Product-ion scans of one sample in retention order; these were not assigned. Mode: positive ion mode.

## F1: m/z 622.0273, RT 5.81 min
#ProductMz, Intensity
622.0303, 100
393.9770, 7
329.9530, 4
455.9951, 3
540.0156, 3
365.9784, 3
274.9341, 3
560.4812, 3
289.9432, 3
394.3985, 3
353.9649, 3
558.0242, 3
407.9149, 3
476.0014, 3
184.9660, 3
269.9374, 3
246.9156, 3
378.9710, 3
448.4246, 3
313.9505, 2
331.9522, 2
568.9685, 2
599.4676, 2
147.0167, 2
197.0506, 2
567.0015, 2
435.9707, 2
452.3231, 2
543.5046, 2
560.4460, 2
293.0424, 2
462.9330, 2
470.9678, 2
198.9514, 2
332.9119, 2
395.0674, 2

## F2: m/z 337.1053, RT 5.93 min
#ProductMz, Intensity
337.1055, 100
335.2183, 22
302.2972, 14
278.9515, 14
218.1192, 13
200.0290, 12
284.8963, 12
158.9228, 11
219.9895, 11
169.9810, 11
242.9093, 10
250.9471, 10
204.9907, 9
313.1999, 9
317.0269, 9
180.0689, 8
230.9458, 8
156.1378, 8
257.9669, 8
315.9720, 7
331.2271, 7
277.9751, 7
291.2213, 7
250.9847, 6
310.9363, 6
329.9385, 6
208.8641, 6
218.9131, 6
248.0005, 6
280.1617, 6
252.8968, 6
332.2143, 5

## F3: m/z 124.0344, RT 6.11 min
#ProductMz, Intensity
84.9596, 100
90.9455, 71

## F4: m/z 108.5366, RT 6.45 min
#ProductMz, Intensity
87.0049, 100
96.0098, 98
100.0622, 27

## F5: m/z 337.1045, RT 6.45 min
#ProductMz, Intensity
337.1031, 100
313.2083, 14
165.0833, 12
289.0106, 11
112.0510, 10
231.9243, 10
230.1989, 9
131.0052, 8
202.9761, 8
297.0167, 8
186.9828, 7
195.9578, 7
335.1828, 7
168.9497, 6
207.0561, 6
293.9694, 6
302.9492, 5
266.8513, 5
296.0196, 5
330.1049, 5
273.0042, 4
297.0547, 4
299.7381, 3
297.8311, 3

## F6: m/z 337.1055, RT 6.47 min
#ProductMz, Intensity
337.1058, 100
276.9883, 18
149.0987, 12
278.9555, 11
315.9737, 11
308.9087, 10
330.9782, 10
248.0045, 8
335.2082, 8
229.9819, 6
211.9393, 4

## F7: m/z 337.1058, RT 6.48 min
#ProductMz, Intensity
337.1075, 100
209.0638, 15
312.0635, 15
248.9931, 14
332.2254, 14
135.1246, 13
331.2306, 13
187.0508, 12
131.0014, 12
223.0681, 12
242.9623, 12
258.1659, 12
184.9410, 11
321.9208, 11
267.0690, 11
177.0135, 10
293.8986, 10
229.9701, 10
286.9361, 10
178.9195, 9
295.0182, 9
135.0002, 9
179.0057, 9
301.1285, 9
305.2115, 9
319.2803, 8
333.2246, 7

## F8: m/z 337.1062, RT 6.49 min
#ProductMz, Intensity
337.1078, 100
218.1662, 12
335.2313, 10
275.9883, 8
293.9362, 8
225.0668, 7
295.0254, 7
316.9854, 7
254.9445, 7
157.0098, 7
297.0857, 7
280.2391, 6
225.9386, 6
296.3400, 6
269.0111, 5
255.3106, 5
276.9840, 5
308.9966, 5
317.2348, 5
330.9679, 5
330.1994, 4
202.8962, 4
288.9126, 4
306.1801, 3
311.9541, 3

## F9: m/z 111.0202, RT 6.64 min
#ProductMz, Intensity
97.0101, 100
96.0090, 96
87.0044, 57
88.0058, 51
98.9780, 44
99.0122, 30
100.0125, 30
108.0163, 25
97.0289, 23
106.9644, 20
88.0215, 19
105.0140, 18
89.0020, 10

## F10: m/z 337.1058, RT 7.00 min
#ProductMz, Intensity
337.1049, 100
313.2068, 18
249.0202, 17
325.0656, 15
237.9844, 14
151.0971, 13
253.9887, 13
323.7961, 13
118.9779, 11
321.9609, 11
135.0007, 10
294.8929, 10
235.0034, 10
279.1230, 10
296.8687, 10
255.0433, 9
259.1234, 9
89.0657, 9
113.0057, 9
323.8871, 9
155.1341, 8
186.9779, 8
298.1153, 8
333.2173, 8
175.9927, 7
219.9808, 7
319.2400, 6

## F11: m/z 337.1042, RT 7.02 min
#ProductMz, Intensity
337.1065, 100
331.2155, 29
322.0055, 17
312.1969, 13
303.8358, 11
170.9446, 11
250.0009, 10
322.9397, 9
319.9488, 8
140.9623, 8
314.0842, 8
161.0164, 8
313.2039, 7
265.0714, 7
281.1104, 7
322.8961, 7
302.2554, 6
313.0194, 6
309.0064, 6
149.0123, 5
147.1118, 5
281.9310, 5
296.8805, 4
333.0296, 4

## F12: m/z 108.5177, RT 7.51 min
#ProductMz, Intensity
98.5118, 100
87.0052, 27
90.5076, 17
99.5097, 17
96.0097, 12
95.0313, 11
98.8027, 8
98.6043, 7
100.2833, 7
98.5391, 6

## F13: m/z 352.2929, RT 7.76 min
#ProductMz, Intensity
184.0758, 100
264.2694, 58
265.2735, 31
204.9289, 8
130.9337, 7
312.9579, 7
285.0265, 7
307.9518, 7
157.0239, 7
219.0148, 7
346.1514, 7
212.9978, 6
309.0164, 6
339.2248, 6
155.1772, 6
313.0385, 6
343.2559, 6
331.1963, 5
324.9977, 5
337.2749, 5
343.2824, 5
343.7948, 5
123.1143, 4
302.1633, 4
249.2229, 4
282.7602, 4

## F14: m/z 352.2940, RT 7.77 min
#ProductMz, Intensity
184.0720, 100
264.2703, 62
343.2843, 37
265.2699, 23
86.0945, 15
265.2973, 14
343.7911, 14
263.2437, 13
264.2356, 11
233.0867, 11
279.0317, 10
332.3053, 10
250.1275, 9
327.8748, 9
340.8133, 8
350.1735, 8
80.9481, 8
224.9442, 7
300.9664, 7
117.0511, 7
110.0972, 6
197.8769, 6
205.1799, 6
257.2702, 6
264.1762, 6
194.9274, 6
176.1472, 6
268.9069, 6
185.0756, 5
189.1598, 5
306.9833, 5
163.1163, 5
179.8969, 5
328.8927, 4

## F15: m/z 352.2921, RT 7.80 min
#ProductMz, Intensity
184.0740, 100
264.2650, 51
343.2877, 34
125.0005, 32
324.9409, 14
84.0935, 11
265.2821, 11
231.9671, 11
86.0977, 11
223.9385, 10
347.3541, 10
222.9147, 10
280.8974, 10
304.1878, 9
140.8916, 8
196.7697, 8
305.9615, 8
275.8843, 7
310.9983, 7
231.1268, 7
343.7946, 7
342.1396, 6
167.0284, 6
266.2903, 6
151.0931, 6
270.9695, 6
331.2805, 6
244.1856, 6
121.0995, 5
131.0907, 5
248.0780, 5
309.9598, 5
331.8292, 5
345.1880, 5
230.9066, 4
254.0381, 4

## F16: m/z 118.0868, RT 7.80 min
#ProductMz, Intensity
118.0865, 100
108.0146, 3

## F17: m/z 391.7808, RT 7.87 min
#ProductMz, Intensity
371.2668, 100
380.2734, 57
371.7787, 34
216.9730, 20
162.9474, 18
198.9704, 17
180.9579, 14
357.0661, 14
258.0435, 11
380.7708, 11
136.9320, 11
227.0269, 10
298.0840, 10
167.0593, 10
369.0562, 9
149.0276, 9
367.1988, 8
238.0244, 8
345.7316, 8
362.2609, 8
372.0974, 8
373.1841, 8
225.0578, 8
362.7675, 8
135.0036, 7
277.0245, 7
309.9182, 7
333.3976, 7
284.9349, 7
380.7213, 7
389.2545, 7
79.0545, 7
154.9442, 7
258.9250, 7
264.2834, 7
306.9312, 7

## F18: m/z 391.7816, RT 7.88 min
#ProductMz, Intensity
371.2650, 100
380.2731, 20
371.7669, 19
264.2704, 17
362.2527, 16
381.2702, 15
198.9663, 14
225.0457, 14
380.7689, 14
212.0026, 13
216.9849, 11
180.9510, 10
244.0022, 9
95.0847, 9
267.2752, 9
382.2666, 8
390.1908, 8
154.9381, 8
195.1382, 8
355.1418, 8
355.7564, 8
363.7642, 8
372.2757, 8
371.1392, 7
362.8333, 7
374.0934, 7
330.1877, 7
239.0412, 7
102.0878, 6
211.8598, 6
353.2900, 6
364.7533, 6
118.9193, 6
226.0663, 6
295.1775, 6
326.9936, 6

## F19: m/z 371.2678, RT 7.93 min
#ProductMz, Intensity
371.2659, 100
198.9660, 41
162.9464, 20
264.2738, 16
264.2515, 14
253.8546, 14
303.2821, 14
257.1510, 12
163.9505, 12
291.9009, 12
318.0638, 11
362.7552, 11
367.9264, 11
251.8948, 11
310.1957, 11
259.0957, 10
333.9663, 9
118.9183, 9
199.1140, 9
226.9348, 9
327.1327, 9
208.9578, 9
274.1662, 8
184.0228, 7
190.9412, 7
243.0304, 7
310.3065, 7
240.0309, 6
249.1249, 6
333.1443, 6
264.9308, 6
275.2547, 6
306.0097, 6
288.1463, 5
369.1876, 5
278.8034, 4

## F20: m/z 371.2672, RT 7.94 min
#ProductMz, Intensity
371.2628, 100
362.2637, 24
343.0855, 21
180.9561, 19
216.9747, 18
365.2807, 16
198.9661, 14
257.1125, 13
178.9727, 12
237.9619, 11
313.9549, 11
336.9345, 11
179.9848, 11
266.9145, 11
331.9413, 11
91.0560, 10
204.0405, 10
368.9833, 9
149.0108, 9
230.8680, 9
347.9379, 9
125.0033, 8
327.0681, 8
184.0809, 7
274.9844, 7
115.9533, 7
301.8049, 7
310.9699, 7
337.3097, 6
187.8806, 6
327.9784, 5
357.7086, 5

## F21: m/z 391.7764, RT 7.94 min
#ProductMz, Intensity
371.2662, 100
380.2756, 36
362.2610, 35
216.9838, 21
198.9668, 21
118.9173, 19
391.7798, 16
371.7668, 14
389.2831, 13
226.0423, 12
162.9878, 10
363.4286, 10
227.9814, 9
380.7756, 9
248.0776, 9
253.1467, 9
362.1639, 9
206.0238, 9
341.2505, 9
368.2127, 9
192.9556, 8
214.9995, 8
341.8105, 8
381.2673, 8
372.7626, 8
172.0192, 7
176.1433, 7
261.1532, 7
351.2383, 7
233.1103, 7
248.1454, 7
263.1666, 7
380.1801, 7
240.9140, 7
273.1504, 7
329.1984, 7

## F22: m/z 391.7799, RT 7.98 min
#ProductMz, Intensity
371.2678, 100
371.7675, 81
380.2707, 65
380.7695, 55
362.2597, 40
216.9787, 33
198.9661, 29
258.0450, 28
264.2698, 19
380.2267, 18
348.9583, 17
184.0742, 15
389.2528, 15
372.2649, 13
248.1389, 13
363.2690, 12
361.9387, 12
291.0776, 11
352.8911, 11
93.0902, 10
221.9548, 10
372.7676, 10
362.4404, 10
362.7642, 10
371.3889, 9
385.7820, 9
350.9701, 9
306.9178, 9
327.1588, 9
143.0284, 8
261.1593, 8
323.1182, 8
356.8178, 8
300.9346, 8
120.9347, 8
131.0020, 8

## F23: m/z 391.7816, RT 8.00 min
#ProductMz, Intensity
380.2697, 100
371.2641, 85
371.7675, 71
380.7741, 35
264.2733, 32
281.0091, 23
389.2740, 20
278.1592, 17
362.7823, 17
180.9507, 16
293.1811, 15
149.0247, 14
294.9240, 14
248.1450, 14
81.0707, 13
162.9428, 13
184.0769, 13
378.2716, 13
179.0166, 12
252.1522, 12
362.7626, 12
373.2618, 12
374.1784, 12
380.4292, 12
109.0999, 11
313.8612, 11
326.9709, 11
121.0997, 10
281.2350, 10
303.1848, 10
198.9726, 10
348.9563, 10
316.1079, 10
353.8832, 10
79.0569, 9
118.9217, 9

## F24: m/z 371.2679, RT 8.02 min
#ProductMz, Intensity
371.2657, 100
216.9826, 29
184.0733, 22
264.2646, 21
330.3224, 20
206.8832, 15
248.8405, 14
224.9656, 14
324.9347, 13
362.7609, 13
158.0455, 13
86.0962, 12
276.2591, 11
328.9992, 11
149.0552, 11
216.9579, 10
310.1672, 10
140.0685, 9
242.9491, 9
269.9095, 9
149.1358, 8
202.1719, 8
335.0391, 8
203.9872, 8
278.9949, 8
327.1792, 8
333.0870, 8
118.9182, 8
198.9658, 8
240.0347, 8

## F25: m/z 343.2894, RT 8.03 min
#ProductMz, Intensity
264.2706, 100
184.0718, 72
341.2319, 25
163.0763, 22
340.8572, 13
266.9281, 13
194.1948, 11
109.1094, 11
213.0010, 11
250.9847, 11
324.9750, 10
102.9614, 9
194.9430, 9
333.1545, 9
84.9496, 8
250.8392, 8
197.1889, 8
222.9367, 8
258.9547, 7
277.9451, 7
254.8446, 7
284.8424, 7
121.0297, 7
264.2227, 7

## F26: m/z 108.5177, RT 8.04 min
#ProductMz, Intensity
98.5121, 100
87.0057, 23
108.5196, 12
96.0103, 11
99.0122, 11
97.5284, 10
97.5191, 7

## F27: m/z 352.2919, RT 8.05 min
#ProductMz, Intensity
184.0730, 100
264.2704, 84
265.2753, 22
343.2901, 16
256.2617, 11
225.0978, 9
98.9829, 9
208.9718, 8
347.1680, 7
309.9495, 7
337.9609, 6
162.1283, 6
300.1159, 6
157.9935, 5
265.0046, 5
321.2026, 5
176.9010, 5
169.0123, 5
95.0075, 5
185.0746, 5
151.0078, 4
343.2210, 4
239.2400, 4
306.8947, 4
93.0348, 4
222.9768, 4
262.8448, 4
83.0858, 4
264.9611, 3

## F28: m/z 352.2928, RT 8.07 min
#ProductMz, Intensity
184.0729, 100
264.2702, 37
343.2869, 21
265.2773, 11
343.7877, 8
220.1231, 7
124.9988, 6
255.8959, 6
86.0936, 6
267.2582, 5
177.0077, 5
256.2687, 5
313.2911, 5
271.1759, 4
331.6691, 4
169.9815, 4
123.1254, 4
279.0771, 4
344.2907, 4
117.9976, 3
165.0548, 3
299.3651, 3
137.1411, 3
307.0061, 3
235.1283, 3
247.0804, 3
83.0227, 3
95.0871, 3
240.9697, 3
322.2549, 3
332.7133, 3

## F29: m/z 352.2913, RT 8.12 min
#ProductMz, Intensity
184.0744, 100
264.2689, 91
343.7879, 18
343.2895, 17
265.2750, 14
185.0804, 12
344.2966, 9
307.9612, 6
331.3048, 5
296.9475, 5
186.0847, 5
350.2654, 4
149.0160, 4
329.0865, 4
345.2368, 4
286.0002, 4
304.1364, 4
315.2669, 4
83.0777, 4
95.0902, 3
139.1290, 3
169.0502, 3
279.0190, 3
141.0273, 3
213.0397, 3
344.2460, 3
337.9136, 3

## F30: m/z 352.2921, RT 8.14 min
#ProductMz, Intensity
184.0737, 100
264.2689, 54
343.2907, 27
343.7947, 19
256.2667, 12
265.2689, 9
86.0960, 7
239.2395, 6
124.9984, 5
222.2202, 4
274.1461, 4
221.2294, 4
343.7079, 4
185.0210, 4
287.1071, 4
98.9757, 4
334.3807, 4
95.0849, 4
125.0955, 4
322.2672, 4
117.9984, 3
332.9585, 3
325.1982, 3
298.9608, 3
331.8253, 3

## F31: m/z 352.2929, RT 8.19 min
#ProductMz, Intensity
184.0726, 100
264.2676, 50
343.2891, 30
265.2749, 12
343.7872, 11
264.2386, 8
185.0757, 8
343.2502, 6
256.2638, 6
184.0322, 5
85.1075, 5
264.1864, 4
266.2744, 4
151.1443, 3
130.9974, 3
183.1140, 3
204.0205, 3
86.0934, 3
113.0766, 3
344.7923, 3

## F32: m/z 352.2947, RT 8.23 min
#ProductMz, Intensity
184.0739, 100
264.2715, 36
265.2710, 22
185.0805, 9
343.2936, 7
343.7954, 7
178.1767, 5
124.9969, 5
86.0971, 4
256.2693, 4
144.8692, 4
264.1154, 3

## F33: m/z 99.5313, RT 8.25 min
#ProductMz, Intensity
97.0108, 100
90.5262, 44
96.0124, 43
96.5110, 41
99.5289, 41
97.5090, 23

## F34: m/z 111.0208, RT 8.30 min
#ProductMz, Intensity
97.0097, 100
106.0145, 67
88.0040, 61
99.0123, 56
100.0142, 35
87.0049, 26
98.0070, 25
111.0219, 24
96.0091, 24
107.0109, 20
109.0177, 14
108.0145, 13
88.0263, 13

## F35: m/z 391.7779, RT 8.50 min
#ProductMz, Intensity
371.7673, 100
371.2653, 98
380.2753, 83
380.7631, 37
389.2781, 34
184.0788, 29
264.2690, 29
362.2623, 29
180.9596, 28
381.2707, 20
198.9702, 18
226.0457, 17
338.0058, 16
362.9781, 16
351.4267, 15
382.2665, 14
371.4051, 14
149.0213, 12
260.1535, 12
295.1725, 12
380.1717, 12
123.1148, 12
371.9832, 12
389.0298, 12
331.2124, 11
118.9252, 11
372.2709, 11
166.1638, 10
264.9070, 10
381.0975, 10
239.2375, 10
355.9161, 10
389.7654, 10
162.9510, 9
189.0016, 9
306.2890, 9

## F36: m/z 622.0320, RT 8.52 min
#ProductMz, Intensity
622.0275, 100
287.9479, 9
455.9750, 8
404.3767, 8
492.1759, 7
539.9982, 6
247.9291, 6
465.8088, 6
558.0115, 6
182.9700, 6
583.9116, 5
569.8252, 5
467.4034, 5
528.6567, 5
574.2033, 5
254.9156, 5
288.2835, 5
288.9379, 5
358.1047, 5
243.9438, 5
320.0187, 5
475.9855, 5
104.1073, 4
533.2048, 4
580.3350, 4
584.1901, 4
561.3387, 4
584.4327, 4
585.7078, 4
620.4521, 4
436.7641, 4
245.9462, 4
248.9284, 4
393.9573, 4
504.3736, 4
537.2430, 4

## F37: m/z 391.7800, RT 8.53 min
#ProductMz, Intensity
380.2733, 100
371.2628, 84
380.7749, 38
371.7722, 19
362.2640, 18
381.2663, 18
372.2633, 16
391.7749, 15
180.9607, 14
216.9811, 11
389.7782, 11
198.9677, 11
373.2676, 10
389.2783, 9
371.2227, 9
362.7628, 9
166.0646, 7
162.9446, 7
246.9945, 6
149.1310, 5
354.9014, 5
248.1557, 5
372.3857, 5
372.7640, 4
127.0351, 4
359.2822, 4
362.7268, 4
380.1806, 4
389.7468, 4
139.0316, 4
348.8199, 4
379.0068, 4
198.9278, 3
220.0649, 3
379.2571, 3
179.0810, 3

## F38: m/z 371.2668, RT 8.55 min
#ProductMz, Intensity
371.2648, 100
362.2542, 28
162.9487, 19
184.0701, 17
264.2707, 12
198.9713, 12
369.2896, 12
347.3168, 11
176.9139, 10
270.1712, 10
180.9605, 9
262.1631, 9
362.7666, 9
178.9813, 9
244.8977, 8
258.0257, 8
333.8401, 8
163.0176, 7
83.0861, 7
118.9187, 7
136.9338, 7
234.9815, 7
216.9790, 7
270.9702, 7
265.2744, 6
276.9308, 6
232.8701, 5
231.8634, 5
311.1805, 5
324.3275, 5
269.9327, 3

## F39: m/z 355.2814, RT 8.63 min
#ProductMz, Intensity
355.2849, 100
184.0725, 50
265.2705, 21
264.2657, 19
331.3033, 14
266.2798, 12
261.1292, 11
186.0788, 10
316.2613, 10
344.9169, 10
353.2793, 9
117.0610, 9
253.2132, 9
257.8385, 9
332.3115, 9
93.0335, 8
323.2817, 8
75.0295, 8
77.0039, 8
211.8932, 7
309.9156, 7
105.0676, 7
240.2368, 6
134.9220, 6
344.2759, 6
121.0283, 6
313.2969, 6

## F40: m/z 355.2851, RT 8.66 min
#ProductMz, Intensity
355.2832, 100
264.2806, 36
184.0740, 26
266.2731, 15
186.0797, 15
331.3316, 11
331.2993, 10
185.0682, 10
125.0003, 10
353.2350, 10
332.2869, 9
137.1344, 9
265.2781, 9
350.3045, 9
322.1067, 9
353.2809, 9
353.3004, 9
188.0634, 8
335.2448, 8
127.0749, 8
313.9716, 8
344.7902, 7
117.0666, 7
251.1435, 7
255.1246, 7
160.9859, 6
332.8719, 6
334.8748, 6
225.1028, 6
198.0389, 5
264.3307, 5
269.9025, 5
179.0257, 4
331.2674, 4
329.1894, 4
326.8743, 3

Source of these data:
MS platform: maXis
Run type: blank
Dataset: CalTech murine model autism study
Repository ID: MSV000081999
